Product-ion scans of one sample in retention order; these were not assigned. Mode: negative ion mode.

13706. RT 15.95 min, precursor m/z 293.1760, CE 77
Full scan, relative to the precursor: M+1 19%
strong (>30%): 220.148 221.155 236.106 274.883

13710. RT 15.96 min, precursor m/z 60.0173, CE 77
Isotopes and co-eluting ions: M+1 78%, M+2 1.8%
strong (>30%): 60.017

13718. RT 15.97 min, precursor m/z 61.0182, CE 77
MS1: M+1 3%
strong (>30%): 61.018

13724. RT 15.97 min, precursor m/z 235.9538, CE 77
strong (>30%): 59.014 76.083 152.920 175.334 201.430

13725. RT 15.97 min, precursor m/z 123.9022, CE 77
strong (>30%): 123.902
medium (5-30%): 51.474 54.663 55.501 81.288 86.271 94.030

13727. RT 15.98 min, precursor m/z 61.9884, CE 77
strong (>30%): 61.988
medium (5-30%): 45.994

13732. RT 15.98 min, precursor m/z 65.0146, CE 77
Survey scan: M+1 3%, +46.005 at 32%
strong (>30%): 65.015
weak (<5%): 58.462

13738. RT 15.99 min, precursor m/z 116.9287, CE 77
strong (>30%): 99.926 116.929
medium (5-30%): 73.030
weak (<5%): 85.965

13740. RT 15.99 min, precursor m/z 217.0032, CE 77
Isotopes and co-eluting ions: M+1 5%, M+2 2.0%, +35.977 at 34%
strong (>30%): 59.014
medium (5-30%): 174.993 217.004
weak (<5%): 68.017 83.040

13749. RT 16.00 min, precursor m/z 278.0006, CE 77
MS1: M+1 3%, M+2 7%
strong (>30%): 57.976 173.639 207.637

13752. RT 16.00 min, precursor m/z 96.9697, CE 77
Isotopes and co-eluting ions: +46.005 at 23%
strong (>30%): 78.959
medium (5-30%): 78.965 90.934 96.970

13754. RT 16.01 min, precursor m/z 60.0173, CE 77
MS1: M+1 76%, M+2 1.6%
strong (>30%): 60.017

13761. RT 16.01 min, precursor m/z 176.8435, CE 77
strong (>30%): 44.794 54.810 65.611 135.369 135.729 176.843

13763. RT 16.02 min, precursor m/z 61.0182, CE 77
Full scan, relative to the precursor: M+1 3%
strong (>30%): 61.018
weak (<5%): 60.993

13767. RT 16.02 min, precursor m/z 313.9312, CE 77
strong (>30%): 61.988
medium (5-30%): 76.969 95.044 102.018

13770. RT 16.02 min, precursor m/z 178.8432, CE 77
strong (>30%): 178.842
medium (5-30%): 40.711 60.459 63.695 66.295 97.580 108.190 121.643 159.207

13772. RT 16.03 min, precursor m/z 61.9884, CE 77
strong (>30%): 61.988
medium (5-30%): 45.994

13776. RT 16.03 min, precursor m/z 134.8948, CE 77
strong (>30%): 134.895
medium (5-30%): 99.926
weak (<5%): 115.955

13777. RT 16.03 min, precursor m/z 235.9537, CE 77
strong (>30%): 50.033 59.014 97.057 150.991

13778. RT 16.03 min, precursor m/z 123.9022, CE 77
strong (>30%): 123.902
medium (5-30%): 47.460 63.727 64.286 78.105 91.387 94.318 116.183

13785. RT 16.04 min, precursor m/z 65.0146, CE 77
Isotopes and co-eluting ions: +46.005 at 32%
strong (>30%): 65.015
medium (5-30%): 60.223

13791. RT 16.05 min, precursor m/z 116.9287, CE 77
strong (>30%): 99.926 116.929
medium (5-30%): 73.030
weak (<5%): 90.010

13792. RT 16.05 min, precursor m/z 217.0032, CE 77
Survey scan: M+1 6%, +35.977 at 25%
strong (>30%): 59.014
medium (5-30%): 160.078 174.992 217.003

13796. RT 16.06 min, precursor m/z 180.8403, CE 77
strong (>30%): 63.078 63.887 72.050 180.840

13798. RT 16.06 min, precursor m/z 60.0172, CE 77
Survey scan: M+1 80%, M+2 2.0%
strong (>30%): 60.017

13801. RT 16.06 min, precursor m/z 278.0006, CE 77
strong (>30%): 53.642 61.988 159.257 200.101

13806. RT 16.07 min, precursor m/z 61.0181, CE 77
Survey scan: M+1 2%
strong (>30%): 61.018
weak (<5%): 60.993

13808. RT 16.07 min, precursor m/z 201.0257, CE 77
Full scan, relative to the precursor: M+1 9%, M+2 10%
strong (>30%): 59.014
medium (5-30%): 201.026
weak (<5%): 125.998 157.036

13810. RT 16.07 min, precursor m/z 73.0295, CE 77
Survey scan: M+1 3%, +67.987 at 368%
strong (>30%): 73.030
medium (5-30%): 68.981

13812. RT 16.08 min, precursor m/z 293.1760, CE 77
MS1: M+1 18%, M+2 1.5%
strong (>30%): 220.148 221.155 236.105
medium (5-30%): 274.882

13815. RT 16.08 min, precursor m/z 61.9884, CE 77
strong (>30%): 61.988
medium (5-30%): 45.994

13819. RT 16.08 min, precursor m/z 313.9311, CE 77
strong (>30%): 61.988
medium (5-30%): 183.563 199.689

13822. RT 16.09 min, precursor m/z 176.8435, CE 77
strong (>30%): 60.446 81.763 85.088 169.093 176.845

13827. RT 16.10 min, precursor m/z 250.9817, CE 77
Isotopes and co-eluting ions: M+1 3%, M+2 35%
strong (>30%): 53.168 62.340 69.888 161.214 233.371

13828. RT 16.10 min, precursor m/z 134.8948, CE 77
strong (>30%): 134.895
medium (5-30%): 99.926
weak (<5%): 42.484 74.692

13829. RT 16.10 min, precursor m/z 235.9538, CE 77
strong (>30%): 59.014 92.059 114.131 177.092

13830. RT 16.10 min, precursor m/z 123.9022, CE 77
strong (>30%): 123.902
medium (5-30%): 44.729 46.809 47.494 62.189 64.844 89.976 94.030

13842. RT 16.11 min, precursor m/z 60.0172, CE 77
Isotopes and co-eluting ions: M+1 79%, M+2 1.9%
strong (>30%): 60.017
weak (<5%): 59.014

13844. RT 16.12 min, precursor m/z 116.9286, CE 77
strong (>30%): 99.926 116.929
medium (5-30%): 73.030

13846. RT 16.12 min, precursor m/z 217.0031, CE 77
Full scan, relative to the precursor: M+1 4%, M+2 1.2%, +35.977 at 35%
strong (>30%): 59.014 174.993
medium (5-30%): 217.004
weak (<5%): 139.929

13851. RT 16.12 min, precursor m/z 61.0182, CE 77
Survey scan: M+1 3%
strong (>30%): 61.018
weak (<5%): 60.993

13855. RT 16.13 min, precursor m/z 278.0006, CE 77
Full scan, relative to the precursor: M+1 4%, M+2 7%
strong (>30%): 61.989 72.335 94.581 120.519 154.601 158.102

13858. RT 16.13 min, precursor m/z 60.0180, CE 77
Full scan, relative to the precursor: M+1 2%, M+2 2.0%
strong (>30%): 60.017
weak (<5%): 59.014

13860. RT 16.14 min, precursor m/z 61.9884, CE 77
strong (>30%): 61.988
medium (5-30%): 45.994

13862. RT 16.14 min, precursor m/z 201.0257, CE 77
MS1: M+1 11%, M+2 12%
strong (>30%): 59.014
medium (5-30%): 201.026
weak (<5%): 71.655 129.195 135.422 157.036 170.538 195.510

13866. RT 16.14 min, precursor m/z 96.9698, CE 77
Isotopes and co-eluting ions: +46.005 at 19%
strong (>30%): 78.959 96.970
medium (5-30%): 79.958

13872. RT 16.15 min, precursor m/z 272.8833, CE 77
strong (>30%): 99.926 116.929
medium (5-30%): 272.885
weak (<5%): 67.094 76.970 195.787

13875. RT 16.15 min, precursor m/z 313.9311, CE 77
strong (>30%): 61.988
medium (5-30%): 54.095 94.409 152.298 154.577 184.430

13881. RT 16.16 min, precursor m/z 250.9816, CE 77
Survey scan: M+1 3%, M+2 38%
strong (>30%): 59.285 71.512 113.780 142.285 177.125

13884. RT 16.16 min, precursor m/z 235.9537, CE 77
strong (>30%): 53.406 59.014 69.067 74.822 142.450

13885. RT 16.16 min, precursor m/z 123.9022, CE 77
strong (>30%): 123.902
medium (5-30%): 40.794 48.546 60.982 66.805 94.030

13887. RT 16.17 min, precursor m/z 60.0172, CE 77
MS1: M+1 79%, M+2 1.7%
strong (>30%): 60.017

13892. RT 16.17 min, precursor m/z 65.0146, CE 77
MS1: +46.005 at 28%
strong (>30%): 65.015
weak (<5%): 41.360

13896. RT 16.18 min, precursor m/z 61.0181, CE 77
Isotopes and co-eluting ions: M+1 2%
strong (>30%): 61.018
weak (<5%): 60.993

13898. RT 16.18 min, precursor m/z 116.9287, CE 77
strong (>30%): 99.926 116.929
medium (5-30%): 73.030

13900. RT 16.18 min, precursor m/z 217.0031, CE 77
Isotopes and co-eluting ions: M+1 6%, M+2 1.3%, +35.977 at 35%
strong (>30%): 59.014
medium (5-30%): 174.992 217.003
weak (<5%): 93.979

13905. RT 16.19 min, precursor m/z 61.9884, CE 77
strong (>30%): 61.988
medium (5-30%): 45.994

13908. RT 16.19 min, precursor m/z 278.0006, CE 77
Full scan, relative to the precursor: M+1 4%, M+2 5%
strong (>30%): 53.664 61.989 134.003

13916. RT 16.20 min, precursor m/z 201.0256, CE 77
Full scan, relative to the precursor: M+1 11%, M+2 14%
strong (>30%): 59.014
medium (5-30%): 157.036 201.025
weak (<5%): 188.223

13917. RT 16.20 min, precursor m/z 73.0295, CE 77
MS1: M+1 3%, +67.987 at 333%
strong (>30%): 73.030
medium (5-30%): 56.118

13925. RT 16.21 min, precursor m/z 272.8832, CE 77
strong (>30%): 99.926 116.929
medium (5-30%): 272.884
weak (<5%): 55.819 59.591 68.402 89.712

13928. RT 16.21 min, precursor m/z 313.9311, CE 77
strong (>30%): 61.988
medium (5-30%): 52.778 80.371 101.769 146.354 149.422 177.150 196.030 214.421 236.304

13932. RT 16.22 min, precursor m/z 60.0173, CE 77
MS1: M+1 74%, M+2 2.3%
strong (>30%): 60.017

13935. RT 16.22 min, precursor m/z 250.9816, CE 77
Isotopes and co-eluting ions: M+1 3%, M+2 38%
strong (>30%): 80.068 89.862 126.545 171.235 178.982

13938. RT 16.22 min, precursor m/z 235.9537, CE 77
strong (>30%): 59.014 59.750 61.585 106.520

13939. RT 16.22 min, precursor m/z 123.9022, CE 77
strong (>30%): 123.902
medium (5-30%): 51.390 55.523 77.206 120.379 122.002

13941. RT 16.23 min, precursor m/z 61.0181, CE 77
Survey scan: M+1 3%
strong (>30%): 61.018
weak (<5%): 60.994

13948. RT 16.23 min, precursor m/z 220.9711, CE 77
strong (>30%): 178.984 211.089

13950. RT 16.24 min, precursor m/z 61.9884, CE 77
strong (>30%): 61.988
medium (5-30%): 45.994

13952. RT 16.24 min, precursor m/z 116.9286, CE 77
strong (>30%): 99.926 116.929
medium (5-30%): 73.030
weak (<5%): 91.990

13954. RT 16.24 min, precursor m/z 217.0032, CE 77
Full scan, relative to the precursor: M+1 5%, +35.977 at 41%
strong (>30%): 59.014
medium (5-30%): 140.449 174.992

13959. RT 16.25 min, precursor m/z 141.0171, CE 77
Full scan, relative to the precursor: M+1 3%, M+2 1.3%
strong (>30%): 59.014

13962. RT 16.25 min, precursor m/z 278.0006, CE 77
strong (>30%): 50.717 137.759

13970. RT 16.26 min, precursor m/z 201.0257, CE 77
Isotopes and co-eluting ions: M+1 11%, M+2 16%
strong (>30%): 59.014
medium (5-30%): 111.005 157.036 201.027

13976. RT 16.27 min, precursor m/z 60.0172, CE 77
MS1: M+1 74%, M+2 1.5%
strong (>30%): 60.017

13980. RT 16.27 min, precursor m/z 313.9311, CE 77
strong (>30%): 61.988
medium (5-30%): 51.113 69.181 138.668 169.559 185.722

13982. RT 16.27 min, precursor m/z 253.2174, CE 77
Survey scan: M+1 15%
strong (>30%): 253.217
medium (5-30%): 139.550

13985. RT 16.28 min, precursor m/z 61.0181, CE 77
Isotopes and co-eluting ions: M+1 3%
strong (>30%): 61.018
weak (<5%): 60.993

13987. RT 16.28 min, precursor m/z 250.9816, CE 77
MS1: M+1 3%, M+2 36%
strong (>30%): 89.847 93.775 126.129 129.835

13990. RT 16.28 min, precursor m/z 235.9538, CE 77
strong (>30%): 59.014 61.988 71.112 84.592 110.298 116.444 151.796 154.757 165.686 192.114

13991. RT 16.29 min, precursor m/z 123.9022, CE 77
strong (>30%): 123.902
medium (5-30%): 77.973 105.911

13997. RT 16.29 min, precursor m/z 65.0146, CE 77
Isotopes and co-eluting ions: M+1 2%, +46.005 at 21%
strong (>30%): 65.015
medium (5-30%): 40.979

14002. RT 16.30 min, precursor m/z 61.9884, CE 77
strong (>30%): 61.988
medium (5-30%): 45.994

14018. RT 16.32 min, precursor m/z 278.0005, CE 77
strong (>30%): 61.988 89.912 131.071 188.106

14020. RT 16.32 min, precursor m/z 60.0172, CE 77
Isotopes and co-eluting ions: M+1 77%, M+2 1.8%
strong (>30%): 60.017
weak (<5%): 59.014

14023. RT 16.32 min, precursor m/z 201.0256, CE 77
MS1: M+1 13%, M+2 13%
strong (>30%): 59.014
medium (5-30%): 49.766 73.527 129.607 138.902 201.025

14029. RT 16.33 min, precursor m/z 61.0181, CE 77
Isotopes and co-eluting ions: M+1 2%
strong (>30%): 61.018
weak (<5%): 60.993

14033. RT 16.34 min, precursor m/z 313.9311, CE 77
strong (>30%): 61.988
medium (5-30%): 60.241 63.287 65.534 75.503 79.151 197.525 198.324

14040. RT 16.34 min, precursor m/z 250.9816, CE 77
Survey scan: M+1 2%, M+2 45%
strong (>30%): 50.812 70.761 74.856 96.228

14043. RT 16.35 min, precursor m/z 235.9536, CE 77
strong (>30%): 59.014 67.057 125.829 125.841

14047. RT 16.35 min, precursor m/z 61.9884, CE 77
strong (>30%): 61.988
medium (5-30%): 45.994

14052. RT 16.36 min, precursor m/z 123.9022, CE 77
strong (>30%): 123.902
medium (5-30%): 81.063 94.030

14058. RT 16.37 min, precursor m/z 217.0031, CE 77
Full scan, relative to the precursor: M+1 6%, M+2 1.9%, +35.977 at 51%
strong (>30%): 59.014 174.993
medium (5-30%): 132.982 217.004

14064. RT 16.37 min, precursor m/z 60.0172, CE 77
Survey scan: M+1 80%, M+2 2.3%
strong (>30%): 60.017

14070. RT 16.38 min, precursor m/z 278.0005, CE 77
strong (>30%): 59.227 61.988 75.667 75.759 76.780

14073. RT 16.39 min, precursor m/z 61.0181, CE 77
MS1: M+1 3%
strong (>30%): 61.018
weak (<5%): 60.993

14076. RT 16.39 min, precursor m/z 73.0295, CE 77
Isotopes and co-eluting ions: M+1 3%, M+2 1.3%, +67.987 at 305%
strong (>30%): 73.030
medium (5-30%): 47.683

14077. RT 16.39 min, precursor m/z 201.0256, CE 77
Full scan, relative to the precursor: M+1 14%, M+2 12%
strong (>30%): 59.014
medium (5-30%): 141.274 157.035 180.328

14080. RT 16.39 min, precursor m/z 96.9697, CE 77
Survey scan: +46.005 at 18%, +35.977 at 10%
strong (>30%): 78.959 96.970
medium (5-30%): 59.013 76.970 79.958

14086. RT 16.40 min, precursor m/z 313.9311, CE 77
strong (>30%): 61.988
medium (5-30%): 55.577 63.291 64.617 147.185

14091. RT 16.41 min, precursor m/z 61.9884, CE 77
strong (>30%): 61.988
medium (5-30%): 45.993

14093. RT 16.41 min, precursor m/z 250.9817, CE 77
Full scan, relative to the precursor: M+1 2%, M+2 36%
strong (>30%): 58.836 72.506 91.597 95.778

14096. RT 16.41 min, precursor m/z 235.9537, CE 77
strong (>30%): 50.083 54.892 59.014 73.161

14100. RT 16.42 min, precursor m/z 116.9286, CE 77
strong (>30%): 99.926 116.929
weak (<5%): 40.181 49.756 50.732 56.576 67.224 73.030 101.328 110.575

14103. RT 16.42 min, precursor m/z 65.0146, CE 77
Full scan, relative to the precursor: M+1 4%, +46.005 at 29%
strong (>30%): 65.015
weak (<5%): 40.621

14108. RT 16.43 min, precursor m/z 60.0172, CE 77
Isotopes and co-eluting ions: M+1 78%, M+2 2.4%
strong (>30%): 60.017

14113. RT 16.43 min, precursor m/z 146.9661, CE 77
strong (>30%): 61.988
medium (5-30%): 44.423 50.859 51.840 57.791

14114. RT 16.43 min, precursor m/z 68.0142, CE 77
strong (>30%): 50.004 68.014

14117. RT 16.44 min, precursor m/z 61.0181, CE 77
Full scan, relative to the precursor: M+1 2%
strong (>30%): 61.018
weak (<5%): 60.993

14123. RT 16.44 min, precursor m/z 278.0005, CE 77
strong (>30%): 61.988 62.434 66.420 257.891

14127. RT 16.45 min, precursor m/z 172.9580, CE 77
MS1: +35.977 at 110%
strong (>30%): 154.948
medium (5-30%): 76.970
weak (<5%): 136.937 172.959

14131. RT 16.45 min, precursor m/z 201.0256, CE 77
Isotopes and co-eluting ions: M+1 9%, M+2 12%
strong (>30%): 59.014
medium (5-30%): 51.296 85.103 98.759 131.710 145.231 150.354 175.698 185.714 194.808

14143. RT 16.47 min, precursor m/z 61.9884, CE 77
strong (>30%): 61.988
medium (5-30%): 45.994

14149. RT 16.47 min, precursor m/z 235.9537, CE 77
strong (>30%): 59.014 68.074 87.959 91.080 122.013 130.956 135.903 163.085 210.263 214.099

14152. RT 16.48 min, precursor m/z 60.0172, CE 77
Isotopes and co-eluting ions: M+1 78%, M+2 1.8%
strong (>30%): 60.017

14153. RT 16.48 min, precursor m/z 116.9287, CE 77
strong (>30%): 99.926 116.929
weak (<5%): 55.893 73.029

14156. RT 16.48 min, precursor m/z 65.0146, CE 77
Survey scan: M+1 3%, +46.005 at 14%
strong (>30%): 65.015
weak (<5%): 50.885

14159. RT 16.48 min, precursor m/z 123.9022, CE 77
strong (>30%): 123.902
medium (5-30%): 45.441 55.699 66.230 85.176

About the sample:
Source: Escherichia coli
Acquired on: Thermo Orbitrap Exploris 240
Sample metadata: dose: 4x MIC; strain: clinical isolate; time: 2 h; material: bacterial cell pellet; sample source: E coli bacteria medium supernatant; treatment: 4MIC CZA - 0MIC TGC
Dataset: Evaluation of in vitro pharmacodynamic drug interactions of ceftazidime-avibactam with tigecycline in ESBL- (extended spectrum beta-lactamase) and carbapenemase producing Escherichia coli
